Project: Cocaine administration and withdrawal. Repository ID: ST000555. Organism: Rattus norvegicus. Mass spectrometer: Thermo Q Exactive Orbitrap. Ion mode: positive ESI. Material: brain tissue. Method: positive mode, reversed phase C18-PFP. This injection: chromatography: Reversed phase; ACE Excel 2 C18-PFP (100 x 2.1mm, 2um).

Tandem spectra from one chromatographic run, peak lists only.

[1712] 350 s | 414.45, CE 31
171.10 13
180.93 10
189.10 14
216.64 14
224.21 12
225.20 22
260.97 26
295.23 28
301.13 100
302.23 18
305.24 17
321.28 33
325.04 8
337.15 8
353.90 7
355.14 8
367.17 11
369.18 19
370.32 9
371.22 48
381.13 39
383.14 17
385.03 8
386.10 8
389.36 14
395.29 18
396.56 29
397.34 20

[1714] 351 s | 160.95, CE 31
118.12 2
128.14 5
129.04 100
142.05 2
143.05 6

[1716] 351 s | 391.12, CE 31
135.08 2
149.02 100
166.95 19
195.06 2
259.33 2
260.56 12
272.39 2
279.01 36
305.39 3
321.35 3
327.37 3
334.16 2
342.30 3
347.26 4
348.41 3
354.70 3
358.15 5
359.21 23
360.35 6
372.45 6
373.28 6
375.21 7
376.49 6
391.38 5

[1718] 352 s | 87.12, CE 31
55.10 100
57.16 9
69.14 54

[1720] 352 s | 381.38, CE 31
164.76 9
192.22 22
193.07 11
208.76 12
221.46 13
228.03 22
263.26 16
267.40 9
277.41 7
278.37 12
283.24 15
291.10 11
305.35 18
313.40 25
321.54 21
323.64 8
333.00 9
338.31 9
339.37 7
340.41 12
345.08 33
348.51 57
349.22 100
356.14 7
362.48 26
363.34 85
364.47 13
373.39 7

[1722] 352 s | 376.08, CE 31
359.04 100

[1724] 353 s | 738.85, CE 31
288.82 74
345.21 33
347.30 19
360.95 16
427.35 10
432.53 9
433.16 35
473.34 12
503.90 11
504.94 19
576.90 25
597.56 12
649.08 10
677.19 15
678.18 10
679.07 11
691.80 15
692.40 10
694.78 18
695.49 19
702.02 10
705.41 13
706.73 34
707.54 12
719.52 28
720.47 18
721.15 100
721.90 13

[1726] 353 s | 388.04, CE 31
172.23 10
296.25 32
318.51 11
324.69 10
326.43 14
327.20 39
328.98 11
337.04 13
339.07 20
341.26 27
342.37 18
343.25 14
344.21 11
345.14 21
353.17 13
355.05 65
355.99 23
357.02 28
358.93 97
360.19 17
361.07 21
369.31 33
370.46 62
371.20 100
372.98 18
376.76 14
378.56 19
388.23 13

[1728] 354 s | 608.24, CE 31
336.27 2
337.28 7
547.27 4
549.32 8
551.40 2
557.22 4
558.62 4
559.56 15
563.48 2
574.47 3
575.32 8
576.27 3
577.29 2
588.60 6
589.46 36
590.53 50
591.28 100

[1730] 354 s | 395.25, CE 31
152.21 6
153.04 100
263.22 2
264.20 10
264.93 25
283.04 16
308.33 3
348.17 3
349.10 3
362.44 3
363.10 5
377.53 3

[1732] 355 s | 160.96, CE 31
128.99 100
143.12 3

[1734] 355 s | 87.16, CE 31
55.08 100
57.08 12
69.07 80

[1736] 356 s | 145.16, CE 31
85.09 100
86.07 7
99.10 3
101.04 3
103.10 5
127.02 55

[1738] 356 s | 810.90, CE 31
288.91 13
360.99 7
415.60 6
416.32 46
417.35 100
432.91 7
504.84 7
576.70 3
577.32 2
633.40 2
648.69 7
665.39 2
669.31 3
718.87 2
737.70 2
749.66 4
751.69 2
764.28 3
777.36 8
792.17 10
793.19 22
799.36 3

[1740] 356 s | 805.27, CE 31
417.08 57
483.19 40
501.47 61
507.12 49
508.18 45
541.21 53
592.64 49
660.34 41
729.87 71
732.24 91
733.70 44
737.27 98
741.31 56
744.98 50
745.58 45
758.18 45
760.98 65
761.60 55
768.39 60
771.73 39
773.08 77
776.66 49
783.36 100
785.84 45
786.70 92
787.43 37
788.41 76
795.16 85

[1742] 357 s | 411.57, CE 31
228.29 23
245.41 21
271.38 32
284.91 37
298.18 28
303.20 41
304.97 29
312.37 56
327.08 27
335.19 22
344.91 32
353.04 85
354.61 23
355.40 23
366.28 50
366.99 96
368.06 29
370.95 30
381.12 100
382.29 49
383.26 67
385.08 22
392.50 35
393.31 75
394.49 38
402.05 29
409.31 25
411.93 25

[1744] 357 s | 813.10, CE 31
417.32 100
418.30 16

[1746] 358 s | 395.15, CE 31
153.03 100
263.94 4
264.79 29

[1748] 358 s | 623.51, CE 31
314.00 5
370.11 13
370.77 4
426.34 100
453.10 3
475.17 3
514.99 3
587.21 4

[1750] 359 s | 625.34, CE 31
314.36 5
315.23 4
316.10 3
370.47 14
371.33 17
372.33 6
426.52 84
427.39 100
428.31 43
475.17 2
477.24 2
517.06 2
589.20 3
590.25 2
591.27 2

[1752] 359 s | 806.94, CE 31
343.09 31
411.14 29
471.29 51
609.20 30
627.14 34
647.02 31
649.39 100
652.80 36
661.20 33
668.86 29
705.61 29
710.31 32
744.58 39
759.19 85
760.24 59
761.13 93
761.97 87
762.98 44
764.32 30
772.21 32
773.44 46
774.56 44
775.43 84
776.81 61
778.49 29
782.98 59
788.56 66
789.18 37

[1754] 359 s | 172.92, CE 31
140.96 100

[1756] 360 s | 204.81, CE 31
84.08 5
122.12 3
145.03 4
154.18 3
158.11 3
159.15 4
160.20 11
161.07 100
162.14 4
163.16 2
168.26 2
169.24 2
171.91 3
173.03 6
174.93 2
176.04 2
176.96 3
178.97 23
186.08 14
187.10 11

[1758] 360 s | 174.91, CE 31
142.96 100

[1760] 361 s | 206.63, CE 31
88.93 3
123.20 3
133.17 6
145.30 3
147.13 5
150.15 3
151.05 11
159.93 5
161.05 13
162.00 9
163.08 14
164.19 5
165.08 6
170.44 4
174.02 100
175.11 15
176.98 15
178.14 7
179.13 37
188.21 24
189.09 28
190.08 4
191.12 11
191.88 9
195.04 4
197.02 3
198.82 3
206.24 4

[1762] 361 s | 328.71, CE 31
282.03 2
282.97 3
294.83 4
296.02 23
296.79 100
311.13 3
313.82 3
314.68 9

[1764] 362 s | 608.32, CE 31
558.48 3
559.48 9
561.05 3
573.63 5
574.87 5
589.23 11
590.34 68
591.21 100

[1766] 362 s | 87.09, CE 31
55.06 100
57.09 8
69.15 53
87.17 3

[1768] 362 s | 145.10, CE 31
85.08 100
86.17 8
99.12 3
100.97 11
103.10 5
127.01 49

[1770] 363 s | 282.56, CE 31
153.02 100
170.51 5
171.23 5
181.21 4
196.20 5
207.11 8
219.09 4
222.08 4
223.07 12
225.14 6
226.99 4
232.72 5
236.09 13
237.05 12
238.04 6
239.00 11
247.26 11
249.96 28
251.12 40
253.07 4
255.07 6
263.50 6
264.31 31
265.07 84
266.05 11
266.96 8
267.95 4
282.51 6

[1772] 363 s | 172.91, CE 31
141.04 100

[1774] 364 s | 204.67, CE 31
60.18 6
84.11 6
126.17 4
129.13 3
143.95 2
145.14 6
149.18 3
154.17 5
158.12 6
159.09 5
160.02 7
160.98 74
163.18 3
168.21 4
169.10 16
170.04 20
171.89 15
173.03 10
175.03 2
176.10 4
177.04 7
179.02 17
186.09 98
187.07 100
188.07 5
204.31 2

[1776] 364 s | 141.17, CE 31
58.10 7
84.10 91
85.10 27
95.00 2
96.98 45
98.05 2
109.04 100
123.06 7
127.10 23
141.22 8

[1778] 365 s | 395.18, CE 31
152.09 28
153.07 100
209.13 6
237.06 6
263.35 13
264.18 13
264.91 22
309.17 10
334.79 20
338.81 7
348.20 15
348.92 39
349.99 12
350.91 16
351.95 7
354.18 6
362.39 38
363.12 33
364.14 23
364.91 28
366.03 8
376.22 19
377.20 31
378.61 10
379.61 12
380.35 15
380.98 11
395.41 9

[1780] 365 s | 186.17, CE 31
110.06 100
111.16 8
123.14 11
125.08 4
126.16 12
127.15 2
129.08 4
138.34 2
139.19 8
140.09 6
141.07 6
142.03 3
143.11 6
149.18 5
150.15 2
151.13 9
153.09 25
154.11 17
155.01 3
156.29 3
157.10 7
158.13 3
159.14 3
167.04 65
168.28 35
169.07 50
170.04 2

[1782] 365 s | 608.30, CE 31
311.27 5
323.30 33
324.26 5
337.22 8
340.73 3
557.39 5
558.30 3
559.44 12
573.46 19
575.21 4
588.49 2
589.24 17
590.40 40
591.26 100

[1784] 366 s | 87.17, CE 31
55.10 100
57.21 6
59.17 2
69.16 59

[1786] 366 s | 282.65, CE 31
109.13 6
134.08 8
135.03 5
153.13 42
181.17 10
206.96 6
209.23 7
222.20 9
223.13 14
224.93 13
233.23 5
236.11 8
237.13 20
238.26 8
239.20 12
240.21 5
241.15 8
247.23 24
249.99 31
251.11 60
253.16 7
254.14 7
255.07 13
264.34 44
265.14 100
266.10 11
266.97 6
268.03 6

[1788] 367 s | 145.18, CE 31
85.12 100
86.17 6
99.15 3
101.08 4
103.19 5
127.07 50

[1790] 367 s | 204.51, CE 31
60.13 4
84.09 7
126.05 4
127.19 2
129.23 4
144.29 3
145.28 3
149.18 2
154.12 4
158.02 5
159.13 5
159.97 7
161.05 70
162.38 2
163.16 3
168.37 5
169.05 15
170.07 9
172.01 14
173.05 8
176.04 3
177.07 5
178.96 12
186.09 100
187.06 66
188.16 3
204.90 3

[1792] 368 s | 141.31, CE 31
58.15 4
84.12 91
85.19 25
96.99 25
109.04 100
123.12 5
127.07 24
141.12 7

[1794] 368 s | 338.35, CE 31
109.13 3
111.17 3
123.23 3
135.09 5
142.22 3
149.24 7
153.22 3
163.26 5
170.28 3
177.22 5
184.21 3
191.24 4
198.27 5
205.28 3
209.31 3
212.27 6
219.29 2
226.30 7
233.33 3
240.28 8
254.34 8
268.23 8
282.33 6
303.30 68
304.28 6
306.06 3
321.27 100
322.31 5

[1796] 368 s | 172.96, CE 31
140.98 100

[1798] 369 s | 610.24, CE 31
355.02 4
559.42 3
560.47 4
573.43 2
574.47 4
591.22 46
592.22 100
593.26 6

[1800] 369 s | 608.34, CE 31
557.13 2
558.31 4
559.46 15
573.51 5
574.71 2
575.61 5
589.45 21
590.32 57
591.25 100

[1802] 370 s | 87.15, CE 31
55.09 100
57.15 8
69.14 61
87.02 3

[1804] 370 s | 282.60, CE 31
153.04 100
171.05 4
191.27 4
198.38 4
207.08 6
209.04 7
210.17 5
211.16 4
219.09 3
220.04 3
222.11 3
223.08 7
225.06 3
233.16 7
236.01 8
236.95 7
239.01 10
246.95 9
249.96 16
251.08 32
253.14 6
253.92 6
255.12 5
264.17 23
265.09 65
266.25 6
268.06 4
282.29 5

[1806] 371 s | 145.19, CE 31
85.10 100
86.08 7
99.04 2
101.03 3
103.10 5
127.08 48

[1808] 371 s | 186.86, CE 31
87.98 7
99.12 7
110.03 16
111.12 21
123.09 16
124.17 5
126.15 10
127.15 17
128.39 5
129.14 78
139.11 5
140.18 16
141.06 16
142.10 11
143.12 23
145.21 7
150.11 4
151.02 14
152.16 5
154.01 30
155.11 99
157.02 6
158.22 14
159.05 15
167.48 6
168.21 75
169.09 100
170.14 32

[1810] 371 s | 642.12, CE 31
221.28 7
300.26 9
317.50 8
339.33 8
341.47 9
349.83 6
537.97 7
545.08 6
565.08 12
570.56 8
581.20 14
584.23 6
595.00 12
599.04 18
605.29 46
606.42 10
607.08 6
608.96 10
609.60 34
610.53 14
613.26 7
615.21 8
618.39 14
619.89 9
623.35 100
624.39 26
629.04 23
632.60 20

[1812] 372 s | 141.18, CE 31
58.10 3
84.13 47
85.11 14
96.98 10
109.03 100
123.13 3
127.00 21
141.08 4
